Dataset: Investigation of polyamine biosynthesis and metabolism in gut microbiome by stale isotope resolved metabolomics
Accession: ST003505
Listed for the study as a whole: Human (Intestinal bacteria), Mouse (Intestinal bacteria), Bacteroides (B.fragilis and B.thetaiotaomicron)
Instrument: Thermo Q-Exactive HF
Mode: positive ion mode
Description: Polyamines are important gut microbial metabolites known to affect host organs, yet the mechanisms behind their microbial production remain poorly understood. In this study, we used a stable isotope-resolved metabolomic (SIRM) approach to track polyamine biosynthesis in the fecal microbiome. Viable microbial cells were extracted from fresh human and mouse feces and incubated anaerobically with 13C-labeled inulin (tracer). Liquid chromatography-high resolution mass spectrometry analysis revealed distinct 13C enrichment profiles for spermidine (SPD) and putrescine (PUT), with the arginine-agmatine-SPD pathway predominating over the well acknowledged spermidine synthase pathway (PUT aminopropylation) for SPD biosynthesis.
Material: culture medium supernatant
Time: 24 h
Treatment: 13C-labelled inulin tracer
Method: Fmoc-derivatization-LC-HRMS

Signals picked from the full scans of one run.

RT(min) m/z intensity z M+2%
19.77 80.0501 9.6e5 - -
19.79 116.0528 1.9e6 - -
19.79 127.1118 7.7e5 - -
19.80 130.9667 5.1e5 - -
19.80 136.0214 1.6e6 - -
19.80 87.0809 8.3e5 - -
19.80 149.0447 6.0e5 - -
19.81 81.0704 2.2e6 - -
19.81 102.0133 6.0e5 - -
19.81 118.0863 5.2e5 - -
19.81 120.0237 1.3e6 - -
19.83 130.0080 1.2e6 - -
19.83 121.1013 8.2e5 - -
19.83 127.1118 6.9e5 - -
19.83 129.1274 8.5e5 1 -
19.84 81.0704 2.3e6 - -
19.84 139.1116 1.4e6 - -
19.84 149.0447 6.4e5 - -
19.85 101.0964 1.5e6 - -
19.85 143.1429 8.3e5 - -
19.87 120.0237 1.4e6 - -
19.87 80.0500 9.9e5 - -
19.87 301.0580 6.1e5 - -
19.87 79.0548 1.9e6 - -
19.87 135.1167 1.5e6 - -
19.87 139.1116 1.4e6 - -
19.87 224.0625 7.4e5 - -
19.88 81.0704 2.2e6 - -
19.89 114.0915 2.5e6 - -
19.90 79.0548 1.9e6 - -
19.90 87.0809 8.2e5 - -
19.90 97.1015 6.0e5 - -
19.90 111.1170 5.6e5 - -
19.91 91.0394 1.8e6 - -
19.91 87.0445 5.9e5 - -
19.91 137.0596 5.6e5 - -
19.92 83.0861 7.7e5 - -
19.93 130.0079 1.2e6 - -
19.94 106.9922 7.2e5 - -
19.95 80.0500 9.5e5 - -
19.95 143.0394 6.5e5 - -
19.95 98.5124 6.3e5 - -
19.96 91.0394 1.8e6 - -
19.96 120.0237 1.2e6 - -
19.96 87.0809 7.8e5 - -
19.96 101.0964 1.5e6 - -
19.96 135.1167 1.3e6 - -
19.96 137.1323 8.5e5 - -
19.96 121.1013 8.4e5 - -
19.97 97.1015 6.2e5 - -
19.97 136.0214 1.6e6 - -
19.99 87.0445 5.6e5 - -
19.99 102.0916 5.5e5 - -
19.99 79.0548 1.9e6 - -
19.99 95.0859 5.8e5 - -
19.99 113.0963 5.4e5 - -
20.00 81.0704 2.2e6 - -
20.00 130.0080 1.1e6 - -
20.00 85.0653 8.9e5 - -
20.00 225.0426 5.4e5 - -
20.00 136.0214 1.4e6 - -
20.00 129.1274 8.0e5 1 -
20.00 87.0809 7.6e5 - -
20.00 149.9773 5.5e5 1 -
20.00 149.0447 5.4e5 - -
20.04 135.1169 5.4e5 - -
20.04 131.1623 5.1e5 - -
20.22 128.9509 2.4e6 - -
20.22 158.9612 2.2e6 - -
20.22 143.9589 1.9e6 - -
20.22 135.1168 1.3e6 1 -
20.22 184.9855 1.3e6 - -
20.22 153.1273 1.2e6 1 -
20.22 161.9694 1.1e6 - -
20.22 116.0528 1.0e6 - -
20.22 121.1013 9.4e5 1 -
20.22 281.0508 9.3e5 - -
20.22 171.1491 8.6e5 - -
20.22 114.0916 8.1e5 1 -
20.22 145.9544 7.6e5 - -
20.22 279.1589 7.4e5 - -
20.22 136.0215 6.5e5 - -
20.22 115.1119 6.1e5 - -
20.22 140.9512 6.1e5 - -
20.22 140.9956 6.1e5 - -
20.22 130.9664 5.8e5 - -
20.22 139.1117 5.5e5 1 -
20.22 137.1324 5.3e5 1 -
20.22 186.9809 5.1e5 - -
20.24 297.0822 2.2e6 - -
20.25 299.0615 1.8e6 - -
20.25 371.1009 1.2e6 1 17
20.35 115.9643 1.3e6 - -
20.35 117.9597 5.5e5 1 14
20.35 116.9721 5.2e5 1 41
20.39 135.1168 1.8e6 1 -
20.39 153.1273 1.6e6 1 -
20.39 371.1009 1.6e6 1 17
20.39 121.1013 1.3e6 - -
20.39 131.1623 1.2e6 - -
